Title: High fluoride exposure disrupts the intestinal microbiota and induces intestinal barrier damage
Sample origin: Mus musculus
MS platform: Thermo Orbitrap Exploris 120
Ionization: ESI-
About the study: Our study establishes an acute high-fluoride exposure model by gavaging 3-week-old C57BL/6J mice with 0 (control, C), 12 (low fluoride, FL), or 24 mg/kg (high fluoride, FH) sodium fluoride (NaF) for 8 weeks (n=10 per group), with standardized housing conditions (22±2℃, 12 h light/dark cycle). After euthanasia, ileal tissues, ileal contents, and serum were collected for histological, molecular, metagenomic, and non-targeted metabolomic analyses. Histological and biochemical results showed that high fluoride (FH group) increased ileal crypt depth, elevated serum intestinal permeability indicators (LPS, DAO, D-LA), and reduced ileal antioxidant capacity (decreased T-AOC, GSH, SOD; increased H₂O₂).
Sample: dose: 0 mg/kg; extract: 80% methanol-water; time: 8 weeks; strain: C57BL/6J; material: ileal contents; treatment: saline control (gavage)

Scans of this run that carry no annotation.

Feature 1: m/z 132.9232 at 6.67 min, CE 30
strong (>30%): 132.9230 115.9204
medium (5-30%): 100.9334
weak (<5%): 116.9203

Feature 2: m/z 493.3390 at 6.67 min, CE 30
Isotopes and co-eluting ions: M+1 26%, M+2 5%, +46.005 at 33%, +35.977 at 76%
strong (>30%): 436.2628 435.2619 426.3002 164.0714
medium (5-30%): 493.3339 434.2642 297.2794
weak (<5%): 427.3059 382.3125 147.0447

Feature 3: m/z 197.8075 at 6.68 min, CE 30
strong (>30%): 197.8075 162.8387
medium (5-30%): 160.8418
weak (<5%): 99.9257

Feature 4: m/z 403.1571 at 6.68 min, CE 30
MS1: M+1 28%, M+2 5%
strong (>30%): 116.9283 100.9335 100.9256 99.9256
medium (5-30%): 386.1490 368.1382 254.0189 117.9284 101.9335 84.9385

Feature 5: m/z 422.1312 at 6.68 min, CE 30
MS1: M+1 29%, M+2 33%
strong (>30%): 118.8995
medium (5-30%): 422.1303 386.1544 103.9126
weak (<5%): 190.9196 155.9517 135.9024 130.0871 119.9081 99.9256

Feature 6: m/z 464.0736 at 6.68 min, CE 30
strong (>30%): 464.0733 426.3003 160.8418
medium (5-30%): 429.1031 428.3051 427.3040 406.2334 405.2302 164.0715 96.9600

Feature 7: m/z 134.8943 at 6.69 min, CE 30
strong (>30%): 134.8943
weak (<5%): 117.9179

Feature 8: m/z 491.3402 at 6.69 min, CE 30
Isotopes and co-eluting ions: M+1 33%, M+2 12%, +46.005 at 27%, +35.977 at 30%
strong (>30%): 435.2614
medium (5-30%): 434.2641
weak (<5%): 436.2631 433.2624 426.2995 152.9956 96.9599

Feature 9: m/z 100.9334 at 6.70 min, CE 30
strong (>30%): 100.9333
weak (<5%): 99.9255

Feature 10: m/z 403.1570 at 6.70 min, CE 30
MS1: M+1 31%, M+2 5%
strong (>30%): 369.1396 118.9258 117.9284 116.9283 102.9313 101.9335 101.9241 100.9336 100.9258 99.9256

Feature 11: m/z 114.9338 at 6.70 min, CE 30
strong (>30%): 114.9338
medium (5-30%): 99.9256
weak (<5%): 97.9309

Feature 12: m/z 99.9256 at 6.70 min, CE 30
strong (>30%): 99.9256
weak (<5%): 83.9310

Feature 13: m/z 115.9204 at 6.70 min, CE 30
strong (>30%): 115.9204
weak (<5%): 99.9257

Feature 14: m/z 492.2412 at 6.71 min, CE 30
strong (>30%): 434.2630 433.2612
weak (<5%): 492.2391 474.2315 435.2613 175.1156 100.9334

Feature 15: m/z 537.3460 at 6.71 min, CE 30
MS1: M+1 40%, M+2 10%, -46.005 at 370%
strong (>30%): 433.2619
medium (5-30%): 434.2624
weak (<5%): 457.3117 455.3143 340.3314 144.9236 127.9247 100.9334 96.9597 80.9654

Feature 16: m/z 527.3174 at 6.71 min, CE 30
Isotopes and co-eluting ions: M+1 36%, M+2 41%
strong (>30%): 433.2620 100.9334
medium (5-30%): 527.3179 509.2138 434.2634 403.1757 101.9337
weak (<5%): 465.2299 247.9726 116.9284

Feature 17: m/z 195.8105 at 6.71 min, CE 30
strong (>30%): 195.8106 160.8418
medium (5-30%): 128.0099
weak (<5%): 177.8950 160.8170 158.8472 90.9715 51.0598

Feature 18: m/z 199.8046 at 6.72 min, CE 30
strong (>30%): 199.8047 164.8359 162.8389
medium (5-30%): 99.9255
weak (<5%): 108.1098

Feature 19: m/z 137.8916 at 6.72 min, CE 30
strong (>30%): 137.8914
weak (<5%): 138.0193 136.8914

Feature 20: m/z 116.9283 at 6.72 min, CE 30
strong (>30%): 116.9285
weak (<5%): 99.9257

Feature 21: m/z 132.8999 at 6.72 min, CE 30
strong (>30%): 115.9204
medium (5-30%): 132.9003 100.9334
weak (<5%): 116.9204

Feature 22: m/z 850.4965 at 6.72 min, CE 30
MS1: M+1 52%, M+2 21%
strong (>30%): 116.9282
weak (<5%): 117.9283 114.9339 100.9337 99.9256

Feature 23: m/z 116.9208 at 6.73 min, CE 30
strong (>30%): 99.9256

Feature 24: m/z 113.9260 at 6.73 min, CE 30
strong (>30%): 113.9260
weak (<5%): 97.9310 46.0016 44.9981

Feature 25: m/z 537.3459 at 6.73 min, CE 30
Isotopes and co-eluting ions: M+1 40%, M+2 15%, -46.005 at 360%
strong (>30%): 435.2625 434.2637
medium (5-30%): 433.2665 415.1949 351.2527 281.0512 217.0904 213.0954 116.9284 80.9652

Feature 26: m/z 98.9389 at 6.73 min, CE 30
strong (>30%): 98.9389
weak (<5%): 97.9313

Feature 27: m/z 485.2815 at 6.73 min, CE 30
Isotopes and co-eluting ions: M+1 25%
strong (>30%): 485.2816
weak (<5%): 309.2799 175.0718 116.9286 100.9337 54.9314 53.9212

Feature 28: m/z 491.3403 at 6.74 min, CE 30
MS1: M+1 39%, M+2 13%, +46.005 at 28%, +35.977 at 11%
strong (>30%): 435.2605
medium (5-30%): 434.2640
weak (<5%): 436.2624 433.2625

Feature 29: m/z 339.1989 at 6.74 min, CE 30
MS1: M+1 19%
strong (>30%): 339.1970
weak (<5%): 271.2262 163.1118 106.8963

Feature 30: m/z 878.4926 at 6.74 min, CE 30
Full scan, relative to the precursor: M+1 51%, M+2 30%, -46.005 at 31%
strong (>30%): 144.9232 100.9334
medium (5-30%): 436.3782 116.9281
weak (<5%): 680.6213 425.3850 119.0348 113.0240 101.9337 101.0237

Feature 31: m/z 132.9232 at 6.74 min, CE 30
strong (>30%): 132.9230 115.9204
medium (5-30%): 100.9334
weak (<5%): 116.9204

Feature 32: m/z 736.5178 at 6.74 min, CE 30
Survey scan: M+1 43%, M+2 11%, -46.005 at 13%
strong (>30%): 736.5169
weak (<5%): 687.5462 279.2302 277.2180

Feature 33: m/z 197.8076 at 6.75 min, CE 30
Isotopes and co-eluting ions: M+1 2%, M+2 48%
strong (>30%): 197.8076 162.8388
medium (5-30%): 160.8418

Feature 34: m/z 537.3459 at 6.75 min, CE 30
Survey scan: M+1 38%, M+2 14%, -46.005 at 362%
strong (>30%): 435.2613
medium (5-30%): 434.2642 415.1966 376.1248 351.2529 281.0518 217.0902 213.0953 129.1288 80.9652

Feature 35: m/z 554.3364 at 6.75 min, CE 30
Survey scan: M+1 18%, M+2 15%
strong (>30%): 327.2316 310.2745 298.2753 283.2420 267.2329 255.2328 61.9883
medium (5-30%): 254.2483 162.8390 152.9959

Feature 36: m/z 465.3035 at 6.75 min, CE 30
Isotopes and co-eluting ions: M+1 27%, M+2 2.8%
strong (>30%): 465.3028
medium (5-30%): 96.9599

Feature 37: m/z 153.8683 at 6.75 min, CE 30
strong (>30%): 153.8684

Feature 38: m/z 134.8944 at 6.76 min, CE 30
strong (>30%): 134.8943
weak (<5%): 117.9183

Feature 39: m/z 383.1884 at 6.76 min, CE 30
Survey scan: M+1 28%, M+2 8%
strong (>30%): 383.1883 116.9283
medium (5-30%): 339.1982 321.1881 100.9334 84.9387
weak (<5%): 365.1768 339.2476 337.3453 99.9259

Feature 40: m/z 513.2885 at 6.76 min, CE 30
strong (>30%): 513.2875
weak (<5%): 475.2395 467.3899 168.9561 100.9334 57.0330

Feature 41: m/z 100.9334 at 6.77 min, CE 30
strong (>30%): 100.9333
weak (<5%): 100.9563 99.9255

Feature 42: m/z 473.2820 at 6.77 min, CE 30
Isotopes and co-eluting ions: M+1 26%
strong (>30%): 473.2816
weak (<5%): 411.3245 399.9723 319.3918 218.0893 190.0629 102.9160 100.9331 90.1026 87.0450

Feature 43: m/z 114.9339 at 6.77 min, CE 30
strong (>30%): 114.9339
medium (5-30%): 99.9257
weak (<5%): 97.9310

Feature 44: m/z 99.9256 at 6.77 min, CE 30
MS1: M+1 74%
strong (>30%): 99.9256
weak (<5%): 83.9310

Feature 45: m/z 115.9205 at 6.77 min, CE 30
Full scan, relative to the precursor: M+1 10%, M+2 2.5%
strong (>30%): 115.9204
weak (<5%): 99.9256

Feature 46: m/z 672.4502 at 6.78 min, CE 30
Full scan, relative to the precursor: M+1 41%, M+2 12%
strong (>30%): 116.9283
medium (5-30%): 626.5717
weak (<5%): 370.3321 327.2874 117.9283 114.9334 99.9258

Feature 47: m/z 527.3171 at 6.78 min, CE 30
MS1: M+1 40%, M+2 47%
strong (>30%): 433.2618
medium (5-30%): 527.3200 100.9331
weak (<5%): 491.3430 459.3374 434.2612 134.8945 116.9282 101.9337 80.9650

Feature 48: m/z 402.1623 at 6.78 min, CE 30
strong (>30%): 402.1644 366.1856
medium (5-30%): 135.9022 124.0071 119.9074 118.8994 103.9124 99.9254
weak (<5%): 322.1975 100.9335

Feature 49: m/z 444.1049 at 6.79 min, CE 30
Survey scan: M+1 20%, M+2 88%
strong (>30%): 444.1058 160.8417
weak (<5%): 409.1375 390.8538 196.8858 164.8359

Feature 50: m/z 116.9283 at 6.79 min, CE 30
strong (>30%): 116.9284
weak (<5%): 99.9256

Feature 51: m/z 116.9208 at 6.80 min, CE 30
strong (>30%): 99.9256

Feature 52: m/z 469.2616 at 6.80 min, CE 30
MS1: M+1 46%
strong (>30%): 100.9333
medium (5-30%): 241.2168
weak (<5%): 451.2480 423.2592

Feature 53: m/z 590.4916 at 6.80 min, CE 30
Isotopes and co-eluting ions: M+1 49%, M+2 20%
strong (>30%): 573.2545 554.5136 534.1949 517.1938 255.2332 116.9283
medium (5-30%): 510.3830 334.2147 256.2383 80.9651

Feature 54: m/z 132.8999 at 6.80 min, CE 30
strong (>30%): 115.9204
medium (5-30%): 132.9005 100.9334
weak (<5%): 116.9204

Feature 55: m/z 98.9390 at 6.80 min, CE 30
strong (>30%): 98.9389
weak (<5%): 97.9311

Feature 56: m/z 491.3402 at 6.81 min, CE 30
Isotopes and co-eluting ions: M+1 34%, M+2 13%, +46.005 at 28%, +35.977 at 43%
strong (>30%): 433.2610
weak (<5%): 434.2637

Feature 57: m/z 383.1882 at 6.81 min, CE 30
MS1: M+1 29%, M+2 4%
strong (>30%): 341.2014 118.9257 117.9284 116.9283 100.9334
medium (5-30%): 367.1822 323.1909 102.9314 101.9335 84.9387

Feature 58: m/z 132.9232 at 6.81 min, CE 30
strong (>30%): 132.9230 115.9204
medium (5-30%): 100.9334
weak (<5%): 116.9204

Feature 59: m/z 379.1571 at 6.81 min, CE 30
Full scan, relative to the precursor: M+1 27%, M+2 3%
strong (>30%): 363.1468 337.1687 319.1562 118.9257 117.9284 116.9283 114.9338 101.9240 100.9257 99.9256

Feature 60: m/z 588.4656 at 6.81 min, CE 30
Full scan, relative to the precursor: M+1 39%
strong (>30%): 588.4648
weak (<5%): 509.3807 350.2367 336.2210

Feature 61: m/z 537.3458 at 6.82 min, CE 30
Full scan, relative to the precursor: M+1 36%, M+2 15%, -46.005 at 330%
strong (>30%): 433.2618
medium (5-30%): 434.2616 280.2649 127.9241 79.9573
weak (<5%): 309.2791 255.2316 237.2225 100.9335 80.9650

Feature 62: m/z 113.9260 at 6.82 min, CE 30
strong (>30%): 113.9260
weak (<5%): 97.9312

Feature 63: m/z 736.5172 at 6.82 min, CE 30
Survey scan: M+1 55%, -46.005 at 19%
strong (>30%): 736.5169
weak (<5%): 669.5073 279.2316

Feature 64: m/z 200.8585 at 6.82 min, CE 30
strong (>30%): 200.8584
medium (5-30%): 121.0292 99.9256
weak (<5%): 164.8359 160.0196 154.0916 137.0231 122.9521

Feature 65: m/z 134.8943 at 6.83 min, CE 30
strong (>30%): 134.8943
weak (<5%): 117.9177

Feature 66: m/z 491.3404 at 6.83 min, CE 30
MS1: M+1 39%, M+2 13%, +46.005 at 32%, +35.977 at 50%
strong (>30%): 435.2615
medium (5-30%): 434.2641
weak (<5%): 436.2626 433.2633 152.9957 96.9600

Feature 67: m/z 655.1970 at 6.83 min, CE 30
strong (>30%): 608.5629 355.3208 236.9255 152.9957 116.9283 100.9334
medium (5-30%): 619.1929 609.5666 398.3631 294.9672

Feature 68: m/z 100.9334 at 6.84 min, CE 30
strong (>30%): 100.9334
weak (<5%): 99.9258

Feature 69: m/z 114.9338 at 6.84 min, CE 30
strong (>30%): 114.9338
medium (5-30%): 99.9257
weak (<5%): 97.9310

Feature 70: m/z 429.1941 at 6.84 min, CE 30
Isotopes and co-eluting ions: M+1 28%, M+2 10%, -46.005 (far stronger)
strong (>30%): 100.9334
medium (5-30%): 172.9544
weak (<5%): 429.1940 381.1726 355.1567 255.2321 154.9439 116.9283 115.9207 101.9334

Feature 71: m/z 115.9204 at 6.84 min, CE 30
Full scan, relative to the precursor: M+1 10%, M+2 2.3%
strong (>30%): 115.9204
weak (<5%): 99.9257

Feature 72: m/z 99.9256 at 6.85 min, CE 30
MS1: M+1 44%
strong (>30%): 99.9256
weak (<5%): 83.9311

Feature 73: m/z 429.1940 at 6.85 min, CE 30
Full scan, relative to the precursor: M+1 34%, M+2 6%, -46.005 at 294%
strong (>30%): 101.9335 100.9334
medium (5-30%): 172.9543
weak (<5%): 382.1742 356.1574 173.9549 155.9437 154.9442 117.9283 116.9284

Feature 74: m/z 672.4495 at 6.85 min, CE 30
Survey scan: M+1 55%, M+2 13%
strong (>30%): 116.9282
medium (5-30%): 626.5723
weak (<5%): 370.3306 327.2901 117.9285 114.9339 99.9255

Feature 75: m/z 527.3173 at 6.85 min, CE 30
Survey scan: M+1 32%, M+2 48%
strong (>30%): 433.2622 198.8641
medium (5-30%): 527.3207 434.2653 100.9335
weak (<5%): 403.1750 199.8650 101.9338 82.9605 80.9652

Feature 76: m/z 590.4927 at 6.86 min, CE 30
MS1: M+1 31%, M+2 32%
strong (>30%): 573.2579 554.5163 534.2000 517.1922 116.9282
medium (5-30%): 552.4998 510.3836 334.2127 310.2789 255.2362

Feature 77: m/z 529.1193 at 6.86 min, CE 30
strong (>30%): 200.8584
medium (5-30%): 433.2614
weak (<5%): 435.2594 434.2638 216.8537 201.8587 184.8639 116.9284 99.9255 80.9651

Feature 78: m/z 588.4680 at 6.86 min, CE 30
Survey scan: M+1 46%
strong (>30%): 588.4656
weak (<5%): 552.4990 509.3851 452.3147 350.2358 336.2186 329.2878 328.2864 255.2337 116.9285

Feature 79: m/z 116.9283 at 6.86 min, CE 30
strong (>30%): 116.9285
weak (<5%): 99.9256

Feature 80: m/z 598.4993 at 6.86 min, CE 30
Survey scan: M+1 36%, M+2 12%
strong (>30%): 552.4985
medium (5-30%): 553.5011 504.4772 296.2594
weak (<5%): 534.4868 312.2535 271.2280 270.2455 268.2642 225.2222

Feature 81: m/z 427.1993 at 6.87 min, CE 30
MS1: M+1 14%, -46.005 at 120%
strong (>30%): 98.9390
medium (5-30%): 170.9599 164.0714 100.9334
weak (<5%): 337.1682 152.9493 116.9284 114.9341 99.9258 91.0555

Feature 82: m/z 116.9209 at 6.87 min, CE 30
strong (>30%): 99.9257

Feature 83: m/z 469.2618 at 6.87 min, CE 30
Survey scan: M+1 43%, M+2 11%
strong (>30%): 100.9334
medium (5-30%): 241.2168
weak (<5%): 423.2584 152.9961 115.9204 101.9337

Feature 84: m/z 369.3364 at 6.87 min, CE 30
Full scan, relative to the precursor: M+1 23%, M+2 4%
strong (>30%): 369.3359
medium (5-30%): 323.3311

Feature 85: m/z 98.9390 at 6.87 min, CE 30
strong (>30%): 98.9389
weak (<5%): 97.9313

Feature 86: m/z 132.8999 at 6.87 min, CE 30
strong (>30%): 115.9204
medium (5-30%): 132.9003 100.9334
weak (<5%): 116.9204

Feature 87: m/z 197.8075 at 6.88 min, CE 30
strong (>30%): 197.8076 162.8387
medium (5-30%): 160.8419
weak (<5%): 59.9289

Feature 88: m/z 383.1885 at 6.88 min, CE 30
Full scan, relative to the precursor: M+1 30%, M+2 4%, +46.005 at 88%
strong (>30%): 383.1882 116.9283
medium (5-30%): 339.1986 100.9334 84.9385
weak (<5%): 365.1772 321.1888 99.9257

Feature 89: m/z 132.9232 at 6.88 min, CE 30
strong (>30%): 132.9230 115.9204
medium (5-30%): 100.9334
weak (<5%): 116.9204

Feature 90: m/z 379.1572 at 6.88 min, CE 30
strong (>30%): 333.2278
medium (5-30%): 379.1572 275.1498
weak (<5%): 335.1693 116.9283 100.9331 99.9257

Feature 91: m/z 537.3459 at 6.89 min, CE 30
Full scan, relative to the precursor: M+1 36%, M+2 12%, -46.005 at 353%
strong (>30%): 433.2618
medium (5-30%): 434.2643 127.9240
weak (<5%): 455.3163 280.2647 237.2215 144.9232 116.9283 100.9336 79.9575

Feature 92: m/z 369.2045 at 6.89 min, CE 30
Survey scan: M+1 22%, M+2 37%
strong (>30%): 323.3309

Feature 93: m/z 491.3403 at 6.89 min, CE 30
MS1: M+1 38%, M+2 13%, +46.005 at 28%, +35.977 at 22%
strong (>30%): 435.2615
medium (5-30%): 434.2640
weak (<5%): 436.2620 433.2624

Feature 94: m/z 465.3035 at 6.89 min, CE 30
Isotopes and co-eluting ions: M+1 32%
strong (>30%): 465.3028
medium (5-30%): 96.9599

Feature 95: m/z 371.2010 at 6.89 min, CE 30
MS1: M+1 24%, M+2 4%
strong (>30%): 324.3354 100.9334
medium (5-30%): 325.3377 323.3307 140.0813 54.9799

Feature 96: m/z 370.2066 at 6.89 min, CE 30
strong (>30%): 324.3356 323.3313
medium (5-30%): 370.2107

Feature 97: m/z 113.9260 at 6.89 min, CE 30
strong (>30%): 113.9260
weak (<5%): 97.9313

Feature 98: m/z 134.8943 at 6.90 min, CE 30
strong (>30%): 134.8943
weak (<5%): 117.9175

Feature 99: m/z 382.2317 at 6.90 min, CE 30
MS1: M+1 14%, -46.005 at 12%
strong (>30%): 336.2286
medium (5-30%): 335.2273 334.2304 278.1515 116.9284
weak (<5%): 339.2007 321.1897 277.1499 100.9337 84.9387

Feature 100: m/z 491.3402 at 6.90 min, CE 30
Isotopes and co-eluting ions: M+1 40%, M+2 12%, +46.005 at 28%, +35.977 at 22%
strong (>30%): 435.2614
medium (5-30%): 434.2641
weak (<5%): 436.2613 433.2618

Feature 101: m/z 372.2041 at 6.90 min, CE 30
strong (>30%): 325.3391 299.8355 101.9335 100.9335
medium (5-30%): 142.8531 96.9607 64.0448

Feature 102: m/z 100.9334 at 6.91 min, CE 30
strong (>30%): 100.9333
weak (<5%): 99.9256

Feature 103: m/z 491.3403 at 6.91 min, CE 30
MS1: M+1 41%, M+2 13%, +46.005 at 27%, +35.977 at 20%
strong (>30%): 435.2614
medium (5-30%): 434.2641
weak (<5%): 436.2625 433.2625

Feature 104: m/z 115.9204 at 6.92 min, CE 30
strong (>30%): 115.9204
weak (<5%): 99.9256

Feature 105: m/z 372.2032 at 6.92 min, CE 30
strong (>30%): 116.8756 110.8259 108.6143 50.0409

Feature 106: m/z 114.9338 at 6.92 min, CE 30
strong (>30%): 114.9338
medium (5-30%): 99.9257
weak (<5%): 97.9315 41.9985

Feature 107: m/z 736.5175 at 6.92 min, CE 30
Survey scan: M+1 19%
strong (>30%): 736.5170
weak (<5%): 279.2328 116.9282

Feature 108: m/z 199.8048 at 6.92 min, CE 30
strong (>30%): 199.8047 164.8359 162.8387
medium (5-30%): 99.9257

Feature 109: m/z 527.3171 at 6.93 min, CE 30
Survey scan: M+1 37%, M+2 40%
strong (>30%): 433.2621
medium (5-30%): 527.3250
weak (<5%): 510.5027 434.2625 198.8655 144.9230 127.0320 100.9336 80.9650

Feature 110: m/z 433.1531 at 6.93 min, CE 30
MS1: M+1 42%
strong (>30%): 416.1439
medium (5-30%): 401.1201 390.1678 377.0825 360.0815 359.0789 321.0213 303.0120 152.9954 116.9284

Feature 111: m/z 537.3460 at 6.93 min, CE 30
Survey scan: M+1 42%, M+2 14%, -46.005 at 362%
strong (>30%): 435.2622 434.2632 351.2536 281.0511
medium (5-30%): 415.1940 346.0396 217.0897 213.0954 143.8231 80.9650

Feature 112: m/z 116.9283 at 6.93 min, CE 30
strong (>30%): 116.9285
weak (<5%): 99.9256

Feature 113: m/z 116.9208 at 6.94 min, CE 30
strong (>30%): 99.9257

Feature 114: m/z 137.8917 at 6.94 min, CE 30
strong (>30%): 137.8915
weak (<5%): 118.9377 93.0347

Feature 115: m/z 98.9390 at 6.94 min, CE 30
strong (>30%): 98.9389
weak (<5%): 97.9311

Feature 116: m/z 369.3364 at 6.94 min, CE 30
strong (>30%): 369.3364
medium (5-30%): 323.3311

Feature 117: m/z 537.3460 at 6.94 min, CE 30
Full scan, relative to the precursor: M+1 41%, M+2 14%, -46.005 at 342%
strong (>30%): 435.2614
medium (5-30%): 434.2635 351.2528 281.0531 217.0901 213.0952 197.1508 129.1283 124.1178 80.9653

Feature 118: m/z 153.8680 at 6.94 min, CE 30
strong (>30%): 153.8683
weak (<5%): 151.7449 88.5803 65.4709
